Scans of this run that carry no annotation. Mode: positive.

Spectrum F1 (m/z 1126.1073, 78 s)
(146.0571,27); (171.0681,9); (188.0701,100); (205.0961,92); (206.0986,10); (207.1062,9); (409.1896,8); (789.9949,11); (922.0139,64); (923.0182,15)

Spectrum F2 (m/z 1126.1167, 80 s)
(115.0538,7); (117.0607,6); (146.0595,19); (188.0676,100); (189.0725,20); (205.0967,71); (206.0975,10); (789.9953,7); (922.0143,62); (923.0060,13)

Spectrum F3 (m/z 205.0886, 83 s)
(115.0527,14); (117.0550,10); (118.0629,10); (142.0631,6); (143.0717,7); (144.0782,6); (146.0590,36); (159.0907,9); (188.0694,100); (189.0730,11)

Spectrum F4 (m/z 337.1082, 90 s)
(110.0697,7); (183.0988,7); (188.0768,7); (206.0916,12); (239.1441,6); (247.0204,6); (294.1309,6); (309.9093,6); (335.1783,6); (337.1039,100)

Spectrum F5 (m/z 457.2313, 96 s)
(118.0878,10); (155.1251,9); (160.0768,9); (183.1149,13); (204.1215,7); (229.1180,100); (230.1166,14); (297.0266,10); (315.0570,9); (427.1709,7)

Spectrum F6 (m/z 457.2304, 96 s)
(118.0854,13); (127.0079,6); (183.1104,26); (190.0399,6); (229.1165,100); (229.1520,9); (230.1215,20); (231.1160,8); (247.1221,7); (299.1152,7)

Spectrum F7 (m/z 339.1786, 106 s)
(121.0357,14); (123.1105,9); (165.0858,8); (169.0509,9); (181.0815,100); (183.0978,31); (228.0119,9); (259.1078,8); (321.1057,34); (337.1015,96)

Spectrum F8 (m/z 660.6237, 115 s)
(300.1287,22); (401.1975,12); (411.1649,14); (471.7219,11); (555.2423,11); (649.2746,16); (653.2626,13); (654.5997,16); (659.0889,11); (660.6177,100)

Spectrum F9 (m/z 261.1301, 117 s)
(130.0653,4); (132.0842,4); (143.9972,3); (188.0695,11); (189.0729,4); (205.0994,6); (209.1526,3); (216.1091,4); (259.1399,4); (261.1291,100)

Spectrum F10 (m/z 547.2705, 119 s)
(129.1019,18); (136.0714,13); (186.0947,8); (251.1060,8); (284.1733,10); (294.0427,8); (345.6578,7); (365.1348,27); (545.2602,10); (547.2682,100)

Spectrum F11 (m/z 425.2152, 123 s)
(119.0492,7); (123.0427,23); (139.0378,31); (147.0425,8); (161.0578,7); (165.0523,13); (223.0924,26); (225.1081,21); (291.0844,100); (292.0865,23)

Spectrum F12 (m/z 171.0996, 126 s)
(99.0426,7); (109.0281,12); (109.0629,17); (111.0419,7); (138.0419,7); (141.0537,41); (144.0365,7); (150.0513,7); (169.0486,26); (171.0974,100)

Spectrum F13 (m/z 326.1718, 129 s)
(131.1071,7); (139.1489,9); (265.1852,9); (267.2647,19); (280.1622,46); (285.2773,76); (286.2780,29); (303.2904,14); (304.2855,9); (326.1704,100)

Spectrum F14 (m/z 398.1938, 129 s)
(103.0497,5); (104.0552,6); (110.0706,6); (134.1063,6); (222.1004,6); (249.0746,5); (274.1370,6); (284.1885,6); (372.1505,6); (398.1926,100)

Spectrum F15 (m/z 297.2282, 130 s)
(103.0395,11); (117.0887,29); (131.1055,33); (133.0836,29); (149.1163,100); (177.1096,15); (239.2339,24); (257.2448,36); (275.2549,16); (283.1729,69)

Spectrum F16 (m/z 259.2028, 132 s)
(102.0906,9); (103.0745,9); (123.1115,7); (156.1364,100); (157.1398,16); (193.1403,10); (202.1036,16); (216.1475,6); (257.1304,9); (257.2447,8)

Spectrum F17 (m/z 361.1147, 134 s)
(105.0311,11); (153.0529,14); (155.0695,10); (163.0730,17); (164.0776,16); (181.0479,100); (182.0499,11); (199.0571,13); (201.1211,13); (325.0889,17)

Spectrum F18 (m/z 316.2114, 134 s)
(149.0577,30); (171.0982,100); (185.0809,13); (194.0533,8); (197.0802,16); (221.0780,12); (235.0974,8); (251.0915,15); (263.0916,20); (316.2118,14)

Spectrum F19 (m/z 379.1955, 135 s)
(96.9976,8); (111.0689,7); (121.0411,14); (138.0651,8); (198.1185,8); (207.0716,8); (233.0600,9); (359.0921,8); (377.1876,12); (379.1920,100)

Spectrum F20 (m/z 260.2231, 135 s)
(156.1367,17); (165.0967,9); (181.0465,9); (181.1160,10); (196.1338,14); (198.1857,11); (208.1000,9); (214.2014,9); (253.0879,10); (260.2194,100)

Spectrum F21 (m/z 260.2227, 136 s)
(107.0845,9); (111.0816,9); (145.0739,9); (179.1097,10); (207.0919,9); (214.1428,10); (215.7495,9); (225.1151,11); (240.1138,9); (260.2215,100)

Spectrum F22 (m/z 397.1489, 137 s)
(116.0683,9); (167.0697,18); (205.0797,10); (209.0764,100); (210.0811,11); (213.1169,12); (296.1361,9); (333.1280,11); (334.6611,11); (380.1215,9)

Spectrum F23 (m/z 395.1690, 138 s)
(105.0716,6); (123.0442,7); (167.0697,15); (209.0765,100); (210.0769,15); (211.0845,7); (225.0642,5); (265.1158,7); (268.0711,6); (313.0920,5)

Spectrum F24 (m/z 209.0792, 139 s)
(98.1052,8); (106.0686,10); (121.1003,9); (135.0427,9); (149.0582,22); (166.0618,9); (189.0899,10); (191.1102,14); (194.0528,19); (209.0777,100)

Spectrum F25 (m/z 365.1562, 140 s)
(126.0574,11); (129.0708,11); (140.9819,11); (159.1223,12); (282.0476,11); (302.0224,11); (348.7472,13); (350.2004,12); (353.1832,14); (363.1614,100)

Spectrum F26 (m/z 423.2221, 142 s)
(102.0550,7); (119.0848,8); (120.0784,6); (165.0473,6); (185.1031,8); (223.0922,11); (250.0638,7); (251.1200,7); (373.0943,6); (423.2187,100)

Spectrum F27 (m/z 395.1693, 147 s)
(171.1018,5); (209.0774,36); (211.0925,4); (352.2459,4); (393.2083,100)

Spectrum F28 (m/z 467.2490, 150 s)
(110.0697,37); (121.0740,21); (219.0885,21); (283.1540,37); (284.1622,21); (315.1112,21); (354.6905,27); (361.1638,21); (399.9436,21); (467.2422,100)

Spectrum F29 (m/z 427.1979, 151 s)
(147.0753,10); (160.0766,15); (184.0733,38); (185.0815,14); (206.1286,11); (217.1152,12); (253.1860,10); (265.1410,100); (267.1633,15); (411.2201,11)

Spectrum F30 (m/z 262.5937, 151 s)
(131.0838,56); (145.1005,52); (158.1130,43); (159.1141,44); (193.0822,84); (209.1547,52); (247.1296,48); (251.0854,100); (252.0815,47); (260.0891,82)

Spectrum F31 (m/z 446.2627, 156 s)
(103.0390,16); (133.0838,20); (177.1105,22); (191.0897,14); (235.1182,16); (341.1662,13); (383.2276,17); (429.2327,100); (430.2349,36); (446.2574,26)

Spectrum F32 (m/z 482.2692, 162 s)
(177.0190,12); (205.0788,18); (219.1009,18); (249.1121,18); (267.1539,30); (274.3146,12); (303.1099,12); (321.1278,45); (329.1082,14); (482.2651,100)

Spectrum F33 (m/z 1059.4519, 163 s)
(219.1002,15); (237.1099,11); (249.1104,100); (250.1118,18); (267.1193,59); (268.1255,8); (299.0785,7); (513.0896,6); (740.8787,6); (790.7917,7)

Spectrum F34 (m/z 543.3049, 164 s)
(111.0482,13); (125.0571,14); (133.0856,22); (177.1118,17); (181.0494,15); (261.1284,12); (305.1599,17); (331.1798,13); (349.1812,15); (543.3007,100)

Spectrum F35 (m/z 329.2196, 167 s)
(105.0349,10); (137.0600,10); (149.0574,18); (175.1172,12); (202.0755,6); (237.0949,7); (286.2761,6); (311.1242,8); (311.2197,9); (329.2173,100)

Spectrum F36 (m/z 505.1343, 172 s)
(133.0999,15); (137.0905,16); (147.0417,11); (181.0507,14); (191.1423,21); (209.1521,54); (211.1486,11); (265.1010,14); (265.1422,12); (505.1324,100)

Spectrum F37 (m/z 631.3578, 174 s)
(133.0839,23); (177.1126,17); (181.0476,9); (199.0951,8); (261.1295,11); (287.1461,10); (305.1573,8); (309.1889,9); (349.1823,11); (631.3517,100)

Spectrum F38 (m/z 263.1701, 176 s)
(145.0133,5); (154.0742,5); (182.1051,100); (183.1090,4); (201.0775,6); (219.0877,13)

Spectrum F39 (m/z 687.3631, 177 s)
(103.0536,14); (122.0349,14); (137.0589,100); (221.1137,16); (295.1271,14); (327.1587,37); (328.1647,14); (345.1674,56); (346.1726,23); (363.1792,26)

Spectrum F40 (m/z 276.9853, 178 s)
(125.0933,11); (128.0605,24); (155.0477,11); (171.0997,18); (182.1048,13); (227.1252,24); (230.9789,34); (245.1381,22); (258.9723,68); (276.9822,100)

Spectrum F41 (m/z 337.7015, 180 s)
(133.0860,17); (144.0768,14); (177.1100,16); (210.1152,14); (221.1348,11); (232.1298,15); (254.1497,13); (318.1953,56); (327.2052,12); (329.1863,100)

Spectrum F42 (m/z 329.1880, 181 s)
(237.0909,42); (275.1062,24); (286.2762,19); (291.0991,21); (293.1200,20); (311.1259,100); (312.1317,30); (318.1950,22); (318.6989,17); (329.1854,20)

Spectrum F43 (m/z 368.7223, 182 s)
(133.0860,27); (209.1527,12); (236.1387,37); (241.1353,16); (263.1495,27); (360.2061,100); (360.7076,33); (361.2110,14); (367.2022,22); (368.7212,19)

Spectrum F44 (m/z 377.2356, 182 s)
(133.0833,16); (177.0886,24); (193.0841,18); (221.1189,20); (248.1371,27); (360.2040,100); (368.7187,51); (369.2222,23); (371.1950,80); (371.6949,29)

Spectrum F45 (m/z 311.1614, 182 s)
(121.0380,32); (219.0201,14); (219.1003,14); (237.0891,23); (291.1653,16); (293.1487,100); (293.1889,18); (294.1522,23); (309.1646,35); (311.1582,48)

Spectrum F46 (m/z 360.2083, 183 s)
(133.0857,32); (163.0746,36); (188.1025,24); (210.1152,26); (232.1281,22); (340.7079,25); (349.2205,23); (351.1994,100); (351.7039,47); (360.2070,64)

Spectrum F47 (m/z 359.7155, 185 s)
(163.0749,34); (166.0902,15); (188.1030,18); (221.1359,20); (232.1298,16); (340.2053,44); (340.7102,19); (348.7227,24); (351.2003,100); (351.6991,36)

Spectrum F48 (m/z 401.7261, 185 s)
(133.0848,10); (211.0932,16); (382.2167,24); (382.7194,10); (383.1472,11); (390.7316,17); (391.2308,17); (393.2092,100); (393.7112,35); (394.2109,14)

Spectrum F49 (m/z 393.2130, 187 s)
(133.0845,63); (197.1071,32); (208.0928,26); (241.1329,23); (347.1670,27); (371.1926,25); (382.2177,43); (382.7184,68); (391.2245,44); (393.2072,100)

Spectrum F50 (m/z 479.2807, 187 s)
(107.0483,74); (133.0627,47); (137.0570,26); (187.1103,29); (281.1525,77); (299.1652,31); (317.1743,100); (323.1627,22); (331.1510,22); (332.1530,21)

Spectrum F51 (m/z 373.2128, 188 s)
(133.0845,57); (177.1100,51); (188.1024,35); (211.1677,47); (221.1369,25); (243.1491,23); (362.2213,94); (362.7231,53); (370.7324,36); (373.2133,100)

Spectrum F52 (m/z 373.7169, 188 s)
(133.0858,94); (134.0859,42); (144.0739,40); (166.0876,72); (177.1090,65); (188.1013,100); (210.1145,41); (211.1672,81); (362.7223,86); (373.7137,73)

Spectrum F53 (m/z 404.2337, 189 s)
(133.0841,44); (177.1105,21); (197.1080,18); (219.1216,26); (241.1349,33); (263.1470,55); (285.1601,16); (307.1724,16); (382.2217,18); (404.2305,100)

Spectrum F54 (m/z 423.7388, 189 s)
(347.1638,9); (404.2314,13); (404.7331,12); (412.7438,20); (413.2484,15); (413.7493,9); (415.2235,100); (415.7240,36); (416.2259,13); (423.7342,32)

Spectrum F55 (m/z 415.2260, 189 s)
(133.0835,38); (252.1241,19); (263.1432,18); (393.2104,20); (404.2303,94); (404.7321,79); (405.2340,22); (412.7429,39); (413.2427,45); (415.2228,100)

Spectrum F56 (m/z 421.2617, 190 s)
(133.0834,7); (318.1627,6); (349.1811,10); (404.2335,32); (404.7313,10); (412.7435,52); (413.2430,26); (413.7469,11); (415.2239,100); (415.7217,35)

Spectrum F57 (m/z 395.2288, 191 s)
(133.0845,71); (177.1110,33); (188.1006,50); (210.1142,51); (221.1361,44); (232.1274,35); (384.2350,100); (384.7349,54); (392.7484,56); (393.2467,32)

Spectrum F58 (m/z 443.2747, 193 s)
(230.1144,11); (426.2435,39); (426.7458,18); (434.7570,89); (435.2587,53); (435.7578,12); (437.2361,100); (437.7383,44); (438.2353,13); (443.2699,43)

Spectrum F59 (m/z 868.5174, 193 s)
(111.0438,12); (121.0652,8); (131.0843,12); (133.0859,12); (302.1776,9); (702.1802,10); (767.4130,9); (851.4792,18); (852.4874,15); (868.5089,100)

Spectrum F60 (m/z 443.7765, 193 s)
(133.0841,20); (263.1428,10); (426.2473,11); (426.7449,18); (434.7585,63); (435.2551,32); (437.2372,100); (437.7367,36); (438.2251,17); (443.7704,10)

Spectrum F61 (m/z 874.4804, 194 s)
(107.0845,15); (108.0867,9); (169.0844,9); (313.1799,9); (351.1703,10); (353.2296,18); (497.1827,13); (742.1569,10); (872.5066,10); (874.4698,100)

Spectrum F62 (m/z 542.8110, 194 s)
(181.0482,100); (185.0795,24); (199.0566,18); (343.0988,62); (527.1809,22); (531.8119,18); (534.2949,18); (534.7950,19); (540.3232,21); (542.8060,24)

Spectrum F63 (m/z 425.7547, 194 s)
(133.0845,16); (406.2472,10); (414.7607,24); (415.2596,22); (415.7632,13); (417.2380,100); (417.7405,27); (418.2408,13); (423.2786,13); (425.7516,52)

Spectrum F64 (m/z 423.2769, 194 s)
(133.0845,13); (211.0951,20); (406.2468,23); (406.7491,16); (414.7604,46); (415.2113,14); (415.2588,26); (417.2383,100); (417.7367,25); (423.2709,13)

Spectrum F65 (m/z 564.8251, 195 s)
(181.0482,57); (343.0994,48); (545.3178,38); (553.8262,83); (554.3289,45); (554.8282,37); (556.3033,88); (556.8135,73); (562.3405,100); (562.8449,84)

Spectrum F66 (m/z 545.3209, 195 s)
(129.0503,12); (133.0845,17); (177.1158,12); (181.0479,45); (182.0494,18); (337.1039,49); (343.0990,25); (344.1040,15); (527.1646,15); (545.3164,100)

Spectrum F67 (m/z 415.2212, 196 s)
(133.0844,14); (144.0778,17); (166.0897,17); (177.1124,20); (181.0474,15); (188.1026,15); (210.1475,12); (233.0781,100); (234.0831,27); (412.7970,12)

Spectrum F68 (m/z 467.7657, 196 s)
(133.0825,13); (177.1112,11); (456.7686,34); (457.2710,26); (459.2473,56); (459.7522,35); (460.2513,13); (465.2836,18); (465.7802,15); (467.7622,100)

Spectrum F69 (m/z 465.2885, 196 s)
(155.0661,17); (177.1116,15); (456.7742,100); (457.2705,51); (457.7645,23); (459.2498,71); (459.7514,26); (462.3301,24); (463.2845,16); (465.2820,59)

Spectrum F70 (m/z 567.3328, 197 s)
(133.0834,9); (181.0474,6); (195.1199,8); (283.1718,7); (556.3055,6); (556.8132,8); (564.8179,14); (565.3080,9); (565.8228,6); (567.3260,100)

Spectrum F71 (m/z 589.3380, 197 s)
(133.0853,12); (261.1302,11); (393.2163,16); (578.3230,39); (578.8188,31); (579.3232,17); (586.3032,22); (586.8314,62); (587.3326,100); (587.8273,27)

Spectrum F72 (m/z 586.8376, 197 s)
(133.0850,15); (437.2404,11); (575.8405,32); (576.3481,21); (578.3184,58); (578.8207,25); (579.3205,15); (584.3560,31); (584.8569,37); (586.8323,100)

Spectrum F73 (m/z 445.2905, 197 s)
(133.0853,23); (177.1143,21); (233.0744,21); (428.2593,32); (436.7736,100); (437.2747,49); (437.7762,28); (439.2514,96); (439.7513,33); (445.2870,43)

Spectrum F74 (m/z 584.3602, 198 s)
(177.1104,19); (181.0485,20); (261.1300,22); (393.2115,22); (437.2360,22); (575.8409,57); (576.3419,37); (578.3222,67); (578.8248,61); (584.3576,100)

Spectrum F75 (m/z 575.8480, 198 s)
(133.0842,40); (181.0531,14); (195.1200,15); (239.1484,15); (288.1402,13); (305.1575,21); (365.1382,26); (567.3301,56); (567.8288,33); (575.8409,100)

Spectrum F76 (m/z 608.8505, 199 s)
(365.1343,11); (589.3377,19); (589.8431,14); (597.8528,35); (598.3578,20); (600.3328,45); (600.8311,24); (606.3672,48); (606.8698,29); (608.8450,100)

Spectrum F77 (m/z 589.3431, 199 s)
(133.0832,10); (177.1171,8); (349.1853,5); (481.2624,5); (578.3228,14); (578.8206,10); (586.8336,29); (587.3351,16); (587.8282,8); (589.3389,100)

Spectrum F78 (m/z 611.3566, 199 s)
(133.0848,16); (393.2079,11); (437.2317,13); (600.3336,57); (600.8328,28); (601.3327,20); (608.3132,26); (608.8420,100); (609.3493,62); (609.8433,35)

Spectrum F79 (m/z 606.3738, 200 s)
(133.0856,11); (349.1772,15); (393.2097,22); (481.2601,13); (597.8557,61); (598.3566,44); (598.8591,16); (600.3308,49); (600.8322,15); (606.3693,100)

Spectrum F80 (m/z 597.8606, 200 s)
(133.0844,20); (151.0382,32); (265.1423,37); (283.1465,9); (295.0824,14); (313.0881,23); (589.3385,28); (589.8438,20); (590.3445,11); (597.8542,100)

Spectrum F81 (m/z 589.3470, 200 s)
(133.0845,100); (177.1109,35); (239.1489,24); (243.1285,26); (283.1739,30); (287.1447,35); (331.1730,31); (415.2533,25); (419.2334,21); (463.2528,24)

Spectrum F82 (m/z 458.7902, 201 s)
(133.0843,38); (177.1111,26); (210.1174,19); (221.1404,22); (254.1378,15); (276.1537,19); (450.2744,93); (450.7719,40); (451.7714,15); (458.7860,100)

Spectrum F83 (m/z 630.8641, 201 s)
(133.0860,19); (261.1288,12); (611.3446,10); (619.8668,31); (620.3694,30); (622.3477,42); (622.8486,22); (628.3794,48); (628.8854,35); (630.8579,100)

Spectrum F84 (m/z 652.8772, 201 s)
(133.0844,14); (177.1130,15); (393.2094,14); (437.2383,14); (641.8828,30); (642.3804,15); (644.3569,20); (650.3946,42); (650.8937,48); (652.8707,100)

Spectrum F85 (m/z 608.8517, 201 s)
(133.0848,41); (177.1121,28); (393.1972,21); (597.8543,25); (598.3533,22); (598.8547,24); (600.3298,29); (606.3618,51); (606.8713,32); (608.8448,100)

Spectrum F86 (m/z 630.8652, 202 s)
(133.0842,9); (481.2601,7); (611.3510,9); (619.8691,25); (620.3703,18); (622.3458,23); (622.8510,11); (628.3806,42); (628.8832,34); (630.8593,100)

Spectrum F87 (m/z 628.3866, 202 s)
(133.0841,15); (349.1794,12); (437.2333,18); (481.2621,10); (619.8658,44); (620.3716,19); (620.8727,15); (622.3473,32); (622.8504,14); (628.3809,100)

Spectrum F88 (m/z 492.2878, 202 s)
(133.0840,32); (177.1126,51); (331.1635,34); (480.7960,64); (481.3013,40); (481.7723,34); (483.2778,92); (483.7762,39); (489.3152,100); (492.2863,69)

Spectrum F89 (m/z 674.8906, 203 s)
(133.0864,15); (305.1553,13); (393.2133,16); (663.8909,25); (666.3780,13); (666.8748,16); (672.3182,12); (672.4086,55); (672.9092,44); (674.8867,100)

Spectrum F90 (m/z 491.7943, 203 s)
(133.0849,24); (480.8022,47); (481.3037,18); (481.8051,15); (483.2755,41); (483.7759,12); (484.2786,12); (489.3128,49); (489.8128,22); (491.7910,100)

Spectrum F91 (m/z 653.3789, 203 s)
(133.0862,30); (261.1287,19); (641.8830,49); (642.3856,27); (644.3604,24); (645.3641,20); (650.3940,49); (650.8979,61); (651.4010,25); (653.3776,100)

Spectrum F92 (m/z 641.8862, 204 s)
(133.0845,8); (177.1104,9); (217.1014,6); (340.1215,5); (349.1792,5); (394.2225,5); (633.3690,15); (633.8738,11); (640.3243,8); (641.8842,100)

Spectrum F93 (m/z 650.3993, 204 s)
(133.0842,45); (243.1230,13); (305.1529,17); (437.2323,20); (641.8821,39); (642.3818,24); (642.8828,13); (644.3536,15); (644.8710,17); (650.3956,100)

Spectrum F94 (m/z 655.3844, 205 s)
(133.0845,12); (349.1772,4); (644.3521,9); (644.8581,5); (651.9036,4); (652.3398,8); (652.8701,39); (653.3706,20); (653.8743,12); (655.3755,100)

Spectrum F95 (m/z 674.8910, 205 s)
(133.0858,25); (261.1293,9); (349.1813,8); (437.2353,9); (663.8958,18); (664.3896,10); (666.3724,14); (672.4068,46); (672.9109,47); (674.8848,100)

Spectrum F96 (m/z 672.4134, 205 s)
(133.0832,20); (261.1278,12); (437.2320,14); (481.2605,11); (569.3113,10); (663.8943,39); (664.3965,28); (666.3722,33); (666.8734,17); (672.4067,100)

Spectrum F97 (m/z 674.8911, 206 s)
(133.0855,14); (481.2615,8); (663.8940,20); (664.3972,9); (664.8985,9); (666.3701,20); (666.8715,12); (672.4095,67); (672.9106,39); (674.8871,100)

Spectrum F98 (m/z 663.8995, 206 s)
(133.0851,19); (155.0711,7); (327.1933,5); (349.1808,5); (375.2006,9); (399.1216,6); (481.2629,5); (655.3746,10); (655.8833,6); (663.8959,100)

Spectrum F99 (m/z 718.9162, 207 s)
(133.0848,22); (343.1003,14); (349.1793,8); (393.2093,8); (705.2665,10); (707.9227,9); (708.4177,8); (716.4366,38); (716.9329,29); (718.9114,100)

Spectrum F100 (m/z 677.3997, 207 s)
(133.0840,8); (177.1104,4); (525.2795,3); (666.3719,7); (666.8785,4); (674.3533,4); (674.8853,28); (675.3883,21); (675.8876,10); (677.3914,100)

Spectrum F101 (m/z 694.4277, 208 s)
(133.0851,11); (305.1555,9); (393.2067,9); (437.2370,9); (481.2607,13); (685.9073,28); (686.4054,10); (688.3880,22); (688.8846,10); (694.4202,100)

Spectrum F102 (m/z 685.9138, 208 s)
(99.0437,5); (133.0840,14); (155.0703,5); (177.1082,8); (181.0469,8); (305.1577,8); (437.2314,7); (481.2651,5); (677.3969,7); (685.9063,100)

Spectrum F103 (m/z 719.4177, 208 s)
(133.0845,54); (177.1111,21); (181.0482,53); (195.1249,22); (327.2033,27); (343.1021,34); (708.4174,26); (716.4352,100); (716.9336,68); (719.4174,97)

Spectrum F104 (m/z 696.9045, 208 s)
(133.0846,14); (177.1100,9); (349.1812,7); (685.9096,17); (686.4120,8); (688.3858,15); (688.8857,10); (694.4202,63); (694.9233,46); (696.8993,100)

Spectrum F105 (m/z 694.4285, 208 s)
(133.0842,23); (177.1122,16); (287.1474,14); (437.2396,12); (481.2615,13); (569.3024,10); (685.9084,31); (686.4094,15); (688.3833,10); (694.4217,100)

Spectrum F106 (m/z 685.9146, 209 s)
(133.0848,13); (177.1168,7); (181.0482,6); (199.1019,6); (265.1438,6); (349.1780,6); (373.1392,6); (373.1726,7); (677.4025,8); (685.9100,100)

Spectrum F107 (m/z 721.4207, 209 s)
(133.0840,15); (181.0479,11); (343.1000,8); (437.2343,9); (710.4035,15); (710.8943,9); (718.3806,19); (718.9097,100); (719.4128,86); (719.9139,45)

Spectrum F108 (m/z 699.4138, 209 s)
(133.0850,13); (177.1117,5); (221.1375,5); (243.1229,5); (305.1637,4); (696.8984,32); (697.2435,32); (697.3972,26); (697.8998,15); (699.4041,100)

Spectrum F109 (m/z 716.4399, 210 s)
(133.0846,15); (177.1103,9); (181.0474,24); (343.0991,15); (481.2607,13); (707.9222,16); (708.4222,8); (710.4025,12); (711.3892,9); (716.4362,100)

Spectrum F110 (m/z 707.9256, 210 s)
(133.0836,10); (177.1092,9); (217.1038,9); (305.1586,9); (441.2603,10); (525.2903,10); (569.3186,10); (699.9148,10); (700.4101,9); (707.9194,100)

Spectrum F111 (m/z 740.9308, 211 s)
(133.0862,35); (177.1109,10); (481.2644,8); (729.9322,11); (730.4338,11); (732.4113,8); (738.4457,55); (738.9494,56); (739.2173,8); (740.9250,100)

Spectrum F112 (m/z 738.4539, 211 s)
(133.0839,27); (437.2314,16); (481.2607,11); (525.2878,13); (729.9387,16); (730.4325,10); (730.9521,8); (732.4159,12); (732.9161,17); (738.4491,100)

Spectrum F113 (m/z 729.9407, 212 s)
(99.0428,9); (133.0859,23); (217.1037,8); (219.1356,8); (309.1938,9); (327.2051,8); (349.1887,8); (438.2430,8); (721.9337,10); (729.9356,100)

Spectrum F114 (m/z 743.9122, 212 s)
(349.1834,7); (437.2338,7); (481.2603,6); (525.2914,6); (732.4116,10); (740.3958,11); (740.9257,47); (741.4267,51); (741.9311,35); (743.9061,100)

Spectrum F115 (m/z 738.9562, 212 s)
(133.0849,37); (175.0954,17); (181.0520,15); (393.2104,19); (481.2585,24); (525.2865,24); (569.2988,17); (729.9281,29); (730.4365,15); (738.9489,100)

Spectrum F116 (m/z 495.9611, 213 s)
(133.0846,51); (177.1094,36); (263.1456,26); (327.2036,39); (371.2224,31); (387.2239,25); (419.2291,24); (459.2766,37); (486.9610,37); (495.9569,100)

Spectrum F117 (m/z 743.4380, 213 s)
(125.0579,9); (133.0848,20); (243.1208,8); (525.2924,7); (613.3530,8); (740.4031,11); (740.9229,48); (741.4233,22); (741.9310,22); (743.4280,100)

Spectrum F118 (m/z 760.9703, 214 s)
(133.0845,40); (181.0484,83); (189.1300,28); (199.0586,32); (283.1664,100); (284.1656,26); (301.1755,34); (343.1039,38); (401.1572,32); (760.9611,67)

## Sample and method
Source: Homo sapiens
MS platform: maXis
Material: skin swab
Title: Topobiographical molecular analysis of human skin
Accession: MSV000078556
